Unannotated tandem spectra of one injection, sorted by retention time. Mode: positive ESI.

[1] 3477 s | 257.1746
54.9231:25 57.0690:46 83.0920:21 85.0200:12 95.0831:15 108.0311:26 111.1480:9 121.0451:10 135.9850:21 142.0260:24 157.9410:10 183.1490:13 187.0471:11 257.1740:100

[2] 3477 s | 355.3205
57.0110:4 72.9380:72 75.0570:3 85.0150:3 91.0260:63 94.9681:4 269.0470:20 284.9580:100 337.1421:4

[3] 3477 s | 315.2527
56.9821:36 71.0930:26 80.9950:47 91.0520:100 92.1130:57 97.0971:23 121.1350:51 139.0040:93 149.0510:72 149.9210:29 151.0190:35 185.0500:34 203.0210:70 226.1281:76

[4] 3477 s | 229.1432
54.9371:12 56.9030:6 69.0160:19 83.0820:8 88.0750:8 95.0520:6 100.0451:100 105.1030:5 108.0370:28 114.0581:10 115.0340:9 123.1051:5 142.0060:5 150.9830:8

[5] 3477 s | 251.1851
57.0610:60 95.0960:15 98.9881:22 101.0270:41 149.1401:23 149.9841:33 153.8390:15 196.1051:72 201.0000:18 207.9721:31 224.0490:37 228.8210:22 234.1940:32 235.1711:100

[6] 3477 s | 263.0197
109.0990:54 119.0910:50 144.9241:81 147.0740:32 159.1181:32 161.0251:100 161.8460:50 163.0300:91 175.0680:33 217.0690:93 217.9790:33 219.0690:70 235.1330:58 245.1641:89

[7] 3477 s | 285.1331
57.0360:27 62.9060:18 88.0980:23 98.9690:45 125.0200:18 142.0110:31 143.1341:25 144.1360:30 160.0030:100 160.9080:15 170.0310:22 215.9780:65 244.0570:18 269.0780:43

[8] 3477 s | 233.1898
56.9230:100 59.0290:73 68.9270:41 84.8730:44 100.9431:39 131.0881:47 145.0410:90 159.0011:36 160.9391:45 162.8490:46 173.1050:35 177.0270:47 215.2681:44 218.9340:79

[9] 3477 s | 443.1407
57.0060:7 71.0590:10 121.1390:5 139.0641:13 185.1210:26 203.0491:100 239.0490:3 239.9750:4

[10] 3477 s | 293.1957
72.9690:22 91.0291:24 225.0741:100 226.9651:15

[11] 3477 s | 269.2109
54.9011:33 57.0020:6 69.0491:3 80.9910:5 83.0410:5 99.0301:100

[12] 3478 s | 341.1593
56.9210:20 73.0751:61 75.0660:11 90.9650:75 92.9880:13 99.0870:14 105.0551:68 115.0261:10 160.9420:10 163.0690:100 219.8910:15 220.1980:29 325.2961:15 326.9420:28

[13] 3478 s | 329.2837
57.0520:5 71.0790:4 72.9730:4 98.9980:100 109.0990:3 175.0860:7 176.9040:7 187.1301:5 209.1010:3 221.1350:5 222.0921:17 225.1631:5 226.1580:3 240.0810:15

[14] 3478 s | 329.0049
57.0000:6 68.9121:5 91.0960:100 98.9720:41 148.9531:51 161.0080:4 220.9420:5 222.0490:6 223.1350:19 224.9450:4 226.9721:10 238.9190:4 241.0100:15 312.0910:7

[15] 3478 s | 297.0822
54.9540:45 56.9080:18 71.0080:18 73.0260:30 83.0311:17 91.1110:25 92.0500:20 99.0820:50 225.9380:58 227.0521:100 227.8851:82 230.0941:28 281.9731:20 284.0090:63

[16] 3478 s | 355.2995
56.9890:4 72.9700:63 90.9820:69 137.0800:3 269.0110:17 284.2810:3 284.9970:100

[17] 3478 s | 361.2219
87.9481:15 98.9191:24 115.0081:14 128.9150:100 156.9361:23 162.8411:22 163.9380:24 175.0070:23 184.9851:51 190.1850:15 231.0510:16 287.0450:26 308.1930:18 343.4241:32

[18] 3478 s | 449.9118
86.0791:15 98.9660:100 152.9570:14 208.9990:25 210.8630:87 226.9900:20 245.2720:17 284.8841:18 320.9751:20 322.7010:14 354.9290:30 402.7801:17 404.0080:14 415.3150:29

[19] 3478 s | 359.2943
54.8931:7 98.9970:100 100.0141:40 226.0620:4 270.0570:18

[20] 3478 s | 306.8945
59.0320:26 71.0291:13 81.0580:12 90.8960:42 99.0160:13 120.9591:100 135.1380:15 149.0830:13 174.9010:17 177.0481:13 212.9630:22 233.1290:21 279.0800:14 289.0310:19

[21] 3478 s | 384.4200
56.9171:18 58.9860:100 71.0301:31 85.0981:14 102.1350:45 111.1330:17 116.9600:27 133.1210:12 142.1511:20 175.2090:28 198.9710:14 219.1930:15 249.2631:15 284.2740:15

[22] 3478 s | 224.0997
55.0220:20 59.0580:20 72.9290:39 74.0320:28 91.0150:21 92.0540:31 92.9830:26 100.1231:25 141.9690:15 148.9881:54 149.9840:100 177.8480:19 196.0150:23 206.1580:29

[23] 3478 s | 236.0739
55.9850:15 57.0220:100 58.0170:23 58.9950:15 77.0610:11 95.0230:31 102.0110:11 104.0880:22 105.0980:12 133.0870:25 140.9901:51 179.1330:14 180.0490:88 219.0920:80

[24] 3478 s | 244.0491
54.9880:89 72.9420:28 83.0900:100 84.8971:17 102.9890:7 111.9990:27 129.9750:11 131.9670:12 157.9110:14 160.0040:72 213.9530:12 215.9940:27 226.1670:9 233.9790:11

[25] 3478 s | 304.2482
54.9910:10 69.0930:42 70.9500:5 72.9591:4 84.9821:4 88.0771:4 111.1401:100 113.1520:18 122.9280:4 125.0341:3 199.1001:5 214.9641:4 286.1300:6 287.0630:7

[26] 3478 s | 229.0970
55.0280:17 57.0890:8 69.0291:28 72.9850:4 83.0050:11 88.0710:13 100.0800:100 108.1100:21 111.0061:5 114.0800:25 115.0800:13 123.1590:5 142.1590:5 150.9270:7

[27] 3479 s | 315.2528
54.9211:100 56.9990:94 71.0281:57 72.8980:55 91.0280:58 123.0181:48 139.0410:76 149.1310:55 150.0741:67 186.0770:50 202.9090:50 204.1960:77 215.9680:68 227.1820:66

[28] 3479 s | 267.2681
56.9771:65 69.0210:30 84.9260:48 95.0530:33 96.9340:23 99.0700:69 105.1080:23 109.0330:27 149.0911:29 209.0791:42 220.8540:24 230.8571:29 244.0590:81 249.0470:100

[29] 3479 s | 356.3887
57.0050:46 71.0421:16 72.9350:37 73.9921:22 85.0910:31 87.9740:11 90.9520:90 92.0641:20 161.0640:21 176.9400:18 215.2530:11 249.1260:44 284.9180:49 285.9550:100

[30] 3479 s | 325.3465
56.9061:100 58.9910:22 68.9341:52 71.0550:54 83.0460:78 84.9830:43 111.0230:44 139.0790:16 143.1761:18 183.0861:21 195.1461:29 207.0621:18 264.2690:20 265.1790:20

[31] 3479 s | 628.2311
221.9991:40 223.1201:100 224.7640:36 225.1600:39 227.1711:80 228.1341:36 239.1260:92 240.1400:38 241.0191:83 296.9600:69 299.0140:47 301.1170:47 355.1760:39 371.2001:50

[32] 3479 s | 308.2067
57.0530:31 58.8990:27 73.0730:19 88.9991:11 91.1220:8 95.1141:12 99.0561:9 101.0410:100 116.9510:11 148.9371:11 178.0691:9 214.1580:9 220.1210:9 248.0580:10

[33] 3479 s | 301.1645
83.0970:13 99.0330:24 113.0850:13 132.9740:16 212.9970:15 214.9710:31 215.9170:30 216.8861:11 241.9220:100 254.8930:38 255.2930:13 259.9480:17 282.9970:20 285.0401:14

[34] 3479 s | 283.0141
54.9630:16 56.9081:5 88.0591:45 89.0571:21 142.0450:89 143.0790:100

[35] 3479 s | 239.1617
57.0840:19 72.9911:64 81.9660:15 89.0620:19 91.0930:49 91.8660:14 103.0211:13 104.9730:16 129.8861:19 158.1591:27 195.0720:15 212.1530:26 216.8401:14 222.0791:100

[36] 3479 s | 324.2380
56.8970:41 58.9580:100 86.9891:29 99.0950:18 101.1390:98 115.1541:46 117.0631:26 133.1601:22 137.1180:21 218.1431:25 229.2251:18 271.1911:49 289.0390:44 301.2561:17

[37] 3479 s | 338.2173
57.0440:14 68.8951:12 101.0191:100 110.9631:14 122.9410:12 134.0620:13 139.0170:11 148.9551:17 171.1090:31 174.8720:14 261.1810:14 303.1830:25 310.1281:24 320.1330:22

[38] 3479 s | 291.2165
56.9790:12 58.9001:11 69.0600:4 71.0370:4 101.0220:100 123.0820:10 133.1490:4 148.9970:9 151.1161:4 161.0701:4 163.0290:5 181.1070:4 209.0591:5 237.0791:7

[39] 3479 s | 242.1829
56.9841:100 80.9850:37 102.0440:27 108.9490:30 113.1220:67 116.9520:43 121.0130:51 135.0371:30 141.0400:32 156.9171:37 161.0210:33 172.9641:24 177.9110:23 225.1600:69

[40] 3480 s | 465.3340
73.0720:9 150.0180:11 167.0161:18 171.0850:9 344.2350:13 356.0530:10 359.9550:21 360.8210:44 361.2210:27 361.8670:100 403.2491:9 429.9850:16 432.0970:13 447.0600:9

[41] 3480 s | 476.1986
148.9960:42 150.0030:34 151.1000:35 167.0301:57 221.9060:42 223.0261:80 224.1220:41 226.9820:43 240.1490:72 240.9930:46 296.0240:35 297.9770:67 302.0300:32 372.1420:100

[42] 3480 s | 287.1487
54.9370:18 69.0440:28 72.9180:12 81.0231:10 98.9990:100 111.1251:23 124.9990:9 143.0891:9 161.0560:11 161.9660:36 162.8501:17 215.0490:9 218.0770:25 269.1731:20

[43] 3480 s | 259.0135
55.0561:62 57.0350:43 69.0400:43 94.9830:44 98.9510:82 100.9810:42 111.0250:46 128.9450:90 154.9371:38 158.9380:100 175.1570:44 215.0880:96 217.0600:53 241.1150:49

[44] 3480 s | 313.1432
54.9100:84 57.0140:31 70.9850:30 81.0561:60 91.0591:65 92.1080:40 121.0490:43 139.1290:82 148.9530:59 150.9810:31 185.0200:22 203.2241:79 225.1300:38 226.1360:100

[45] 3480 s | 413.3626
56.9690:58 71.1030:43 81.0410:31 85.0790:64 101.0751:42 111.1251:29 128.0610:30 129.1530:53 147.0880:22 171.0231:23 203.1051:24 219.2330:22 301.1290:100 312.7421:32

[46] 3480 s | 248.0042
95.0080:33 98.8870:31 111.0751:74 123.1480:54 128.0441:34 135.8680:36 158.9910:30 161.9060:57 164.0520:100 195.0661:36 206.0601:82 219.9181:32 224.9030:33 230.1270:59

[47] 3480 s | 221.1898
73.0831:100 91.0291:99 95.0740:5 161.0450:4 179.1331:4 207.0051:3

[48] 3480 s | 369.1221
56.9780:16 72.9601:49 91.0090:56 91.9800:18 101.0770:23 111.0471:44 112.0390:17 128.9890:57 130.0611:23 146.9551:26 285.0830:28 285.9940:100 300.1220:18 356.0460:48

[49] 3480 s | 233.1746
56.9040:100 58.9790:67 68.9770:32 95.0370:57 105.0881:35 135.0610:30 144.9700:32 158.9551:42 160.9530:37 163.0870:94 173.1210:51 175.0330:26 215.1250:55 219.0061:30

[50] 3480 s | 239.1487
56.9750:19 58.9620:50 95.0870:28 105.0520:14 106.9621:18 109.0890:30 121.0530:16 145.0200:14 148.9921:14 161.0480:20 181.0960:16 201.0211:15 219.2020:27 237.1761:100

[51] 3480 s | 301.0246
98.9871:17 113.1470:11 126.0310:28 166.9121:9 211.0701:11 214.9640:43 215.7840:11 216.1430:16 218.9571:16 226.8021:10 241.9850:100 254.9691:33 256.9680:15 259.9011:18

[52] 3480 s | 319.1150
69.0470:8 75.0170:9 85.1210:8 98.9711:100 109.1250:10 113.0440:10 121.0551:47 217.0930:9 225.0681:23 244.9510:8 259.7631:8 265.1450:7 273.1060:9 301.2550:13

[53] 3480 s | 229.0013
72.0850:19 88.9490:30 94.9300:20 97.0720:19 100.1010:100 101.1240:89 109.0511:24 114.1390:22 115.0700:28 147.9820:21 156.1130:29 174.0400:23 184.0851:34 202.1571:40

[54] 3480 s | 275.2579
56.9080:67 81.0530:26 95.0100:24 101.0851:30 107.0140:42 121.1470:26 123.0690:34 135.0451:31 137.1131:24 183.1790:25 201.0550:36 211.1270:34 219.0341:25 257.1830:100

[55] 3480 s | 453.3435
69.0120:4 183.9471:5 209.2120:3 210.0660:6 213.1221:7 228.1691:3 229.2330:6 276.7301:10 343.3180:9 358.1550:4 370.7640:5 395.7410:4 411.8040:7 453.3450:100

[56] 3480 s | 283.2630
54.8961:17 88.0851:50 89.0410:21 142.0630:100 143.0190:100

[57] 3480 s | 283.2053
54.9491:11 88.0581:39 141.9991:100

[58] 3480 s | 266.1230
58.9000:34 85.8750:24 100.9270:24 115.0991:21 125.0450:45 141.9890:34 156.9121:31 177.9901:22 179.8720:30 198.8580:39 205.9071:27 219.9561:19 222.1231:43 223.9720:100

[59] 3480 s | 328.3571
56.9710:7 72.9580:9 81.1070:3 84.9361:3 91.0391:11 98.9020:6 111.0820:7 221.0310:88 224.7580:9 225.0900:22 230.0881:3 232.7820:4 233.8330:6 239.0950:100

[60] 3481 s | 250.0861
56.9230:32 58.9540:13 81.0501:15 83.0241:12 88.0361:12 98.9640:22 101.0100:19 129.0960:12 162.0501:20 194.1030:27 206.1350:16 222.1380:22 226.8100:20 250.0900:100

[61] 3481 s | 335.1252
56.9230:17 71.0800:11 85.0980:23 111.0881:9 120.9621:66 133.1301:21 148.9690:100 177.1070:12 192.9440:9 212.9530:15 252.8520:11 289.0220:13 292.9321:18 317.2800:21

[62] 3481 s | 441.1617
99.0201:100 352.1060:35

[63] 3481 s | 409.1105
56.8910:3 101.1140:4 129.1060:4 177.0740:4 185.0851:4 228.9610:100 237.1341:3 247.1131:5 251.1370:3 271.0190:83 288.8310:6 289.3030:5 353.8330:5 363.0520:5

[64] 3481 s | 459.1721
73.0690:27 148.9150:55 166.9771:60 221.0450:41 221.9950:33 225.0321:100 226.0660:70 238.8720:23 239.2520:47 240.1741:70 296.1570:22 299.1410:46 299.9910:57 370.0880:22

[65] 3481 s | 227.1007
54.9831:100 72.9501:21 83.0640:52 95.0301:3 121.0730:4

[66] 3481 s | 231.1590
57.0080:49 69.0301:60 84.9771:57 107.0920:62 121.0340:74 133.1401:63 147.0250:56 148.9690:78 157.0090:48 161.0040:50 185.0451:94 189.0781:66 202.9410:100 213.0470:46

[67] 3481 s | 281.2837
56.9630:44 71.0020:14 72.9860:43 81.0970:27 91.0960:51 95.1330:28 137.1390:15 149.0261:15 150.0430:17 150.8531:27 151.1590:17 225.1581:15 265.0821:45 267.0200:100

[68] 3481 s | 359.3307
83.0250:3 98.9280:100 100.0201:39 177.0770:3 226.1710:3 270.0150:21 359.3340:4

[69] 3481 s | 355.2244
73.0340:62 75.0091:3 91.0620:67 268.7600:12 269.1320:9 285.0081:100

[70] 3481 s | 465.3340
91.0320:41 120.1600:25 168.9021:29 224.9260:23 308.6941:24 325.0370:22 338.1550:32 360.9110:45 361.2470:36 361.9751:51 362.9141:100 368.7631:31 432.1860:35 448.0431:22

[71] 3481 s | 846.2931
127.0690:19 225.0610:100 227.0891:17 239.2660:41 247.1601:17 295.1551:43 299.1611:20 325.2381:22 572.9120:18 583.1780:18 591.0970:19 659.3320:19 671.0040:23 672.2170:17

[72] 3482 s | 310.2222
56.9130:20 59.9750:19 87.1210:6 87.9380:8 101.0551:100 103.0241:6 124.0041:6 131.0640:9 167.1030:7 181.1641:7 234.1451:6 250.1920:5 265.1201:16 275.2010:5

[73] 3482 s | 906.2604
90.9520:34 300.1710:48 355.1160:64 359.0290:35 359.9870:43 360.9600:30 362.0031:40 372.1860:38 418.6730:33 429.4850:27 530.8320:100 535.7400:58 545.1750:36 585.7220:28

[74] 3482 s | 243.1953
56.9641:45 70.9800:46 81.0871:61 95.0730:52 102.0940:82 104.9790:44 113.0111:100 116.9050:67 121.0891:76 141.0390:39 143.0131:39 148.9780:67 196.9470:45 201.0840:36

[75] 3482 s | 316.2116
57.0210:100 71.0560:30 83.0181:41 91.0520:69 93.1170:37 102.1200:35 138.9200:51 149.9730:30 204.0691:49 216.1470:72 227.0030:34 257.0570:34 260.0750:32 298.2860:36

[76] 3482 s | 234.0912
44.9190:19 54.9580:17 56.8990:11 70.9390:10 83.0510:20 99.0500:12 101.0441:12 111.0161:48 128.9861:9 147.0970:11 154.9840:74 173.0271:86 199.1270:9 217.0390:100

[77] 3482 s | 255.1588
54.9750:62 56.9661:82 68.9760:95 71.0230:62 83.0810:100 88.0210:34 97.0640:74 98.9891:33 105.1090:28 111.0060:32 142.0910:42 153.0401:32 198.9160:32 236.9730:27

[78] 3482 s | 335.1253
56.9280:32 72.0851:38 85.0540:46 117.1361:36 121.0591:38 123.0261:46 133.0570:62 148.9711:35 197.1001:35 201.8790:47 241.9060:48 301.0950:38 307.9631:39 318.9770:100

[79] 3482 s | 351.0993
56.9871:14 58.9761:16 69.0760:8 71.0551:9 101.0980:100 108.8840:23 121.0800:10 228.0350:80 238.7930:10 252.9421:8 308.6741:13 323.0021:12 333.0250:14 334.0951:8

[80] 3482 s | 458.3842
72.9020:16 85.9890:25 88.0691:55 101.9330:17 109.0051:39 127.1650:100 153.0590:32 155.8191:18 181.0060:75 198.8760:67 202.9951:45 302.1591:31 357.1300:18 390.1240:18

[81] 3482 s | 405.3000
56.9730:70 71.0560:100 73.0461:36 149.0280:86 224.0530:50 225.8920:83 226.8901:81 227.8900:38 241.1911:51 296.1720:40 298.1980:42 301.1430:36 302.0840:47 387.0921:72

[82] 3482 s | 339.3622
55.0210:18 56.9411:100 68.9990:29 71.0150:25 82.8940:28 84.9190:22 95.1310:29 111.0890:26 123.0201:18 138.9711:19 247.1960:19 303.1221:16 311.0510:16 318.6750:16

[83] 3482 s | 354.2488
58.9610:52 70.9450:8 83.0970:8 86.9710:100 87.9640:17 98.9810:10 101.0830:12 103.1001:43 111.1260:12 137.0871:10 177.2300:7 230.0050:8 237.0840:9 337.1180:10

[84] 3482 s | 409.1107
86.0991:20 101.1310:56 121.0161:18 141.9711:25 150.0720:19 171.9711:19 210.2020:20 212.1031:20 228.8840:45 230.0511:69 231.2291:19 270.8320:37 271.1480:22 271.9760:100

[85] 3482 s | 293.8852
56.9260:48 100.9320:100 102.0080:52 157.2030:45 161.0461:68 163.9610:29 171.0650:39 187.2271:30 202.9791:40 209.0491:33 221.9331:25 232.9000:28 238.0821:39 275.8000:23

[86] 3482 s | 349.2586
56.9431:34 80.9350:5 99.0130:6 112.9251:6 117.1551:5 119.0201:8 121.0291:6 147.0160:100 149.0140:21 153.1261:4 229.0240:34 260.1080:5 270.9870:5 332.2180:5

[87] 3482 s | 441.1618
83.1091:9 99.0660:100 100.0110:34 227.9550:7 235.1850:13 242.0291:8 301.1320:10 318.7541:8 352.0660:10 352.9930:44 353.3280:32 371.2050:7 371.8080:7 389.4160:8

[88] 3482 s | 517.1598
73.1071:27 148.8891:12 221.0840:86 224.9740:90 227.1030:15 239.0350:100 251.7450:11 293.7561:9 298.9201:9 354.8850:14 359.1100:13 429.0421:16 489.1460:9 502.9091:9

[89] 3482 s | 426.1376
56.9351:9 71.0451:13 121.1261:11 139.1501:30 185.1290:25 203.0880:100

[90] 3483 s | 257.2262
54.9920:35 56.9841:81 68.9410:58 71.0021:49 83.0701:38 95.0231:30 99.0551:39 105.0561:30 108.0031:36 121.0910:34 142.0401:100 154.9991:49 183.0901:26 201.0000:44

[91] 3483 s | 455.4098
84.8971:13 86.0411:23 87.9320:12 93.0850:12 148.9830:11 167.0120:11 169.0821:16 231.1031:100 234.9200:13 275.1021:15 331.7480:18 355.3031:12 368.0380:14 411.4931:16

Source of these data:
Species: Homo sapiens
Acquired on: Orbitrap Eclipse
Method: MS/MS in quadrupole linear ion trap
Material: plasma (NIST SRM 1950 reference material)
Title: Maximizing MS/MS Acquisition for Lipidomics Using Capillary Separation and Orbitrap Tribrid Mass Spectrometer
